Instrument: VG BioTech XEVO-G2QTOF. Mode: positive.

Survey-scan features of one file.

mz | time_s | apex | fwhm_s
90.500 | 619 | 1.3e2 | 2
381.081 | 619 | 2.1e2 | 1
153.127 | 619 | 1.3e2 | 3
409.274 | 620 | 2.1e2 | 6
182.959 | 620 | 1.9e2 | 6
284.263 | 620 | 1.3e2 | 2
268.082 | 620 | 2.4e2 | 4
281.243 | 620 | 1.8e2 | 3
131.533 | 620 | 3.6e2 | 5
279.227 | 621 | 2.3e2 | 4
381.077 | 621 | 2.0e2 | 4
132.531 | 621 | 1.7e2 | 4
156.990 | 621 | 2.2e2 | 4
94.045 | 621 | 2.0e2 | 3
169.085 | 621 | 1.8e2 | 4
114.015 | 621 | 1.6e2 | 4
112.519 | 623 | 4.4e2 | 10
110.020 | 623 | 2.7e2 | 2
267.265 | 623 | 1.7e2 | 4
279.232 | 623 | 1.6e2 | 4
281.250 | 623 | 1.4e2 | 4
160.101 | 624 | 1.3e2 | 1
148.060 | 624 | 2.7e2 | 7
190.955 | 624 | 2.2e2 | 2
381.080 | 624 | 1.4e2 | 2
147.931 | 624 | 2.0e2 | 6
140.993 | 625 | 2.4e2 | 2
224.166 | 625 | 1.4e2 | 1
267.270 | 625 | 1.3e2 | 2
182.964 | 625 | 2.2e2 | 1
149.931 | 625 | 2.0e2 | 5
699.410 | 625 | 1.3e2 | 2
109.523 | 625 | 1.3e2 | 3
130.048 | 625 | 2.7e2 | 3
255.234 | 626 | 1.4e2 | 2
141.984 | 626 | 3.2e2 | 13
132.533 | 626 | 1.9e2 | 2
190.959 | 626 | 2.0e2 | 2
151.035 | 626 | 1.3e2 | 6
142.992 | 627 | 1.6e2 | 2
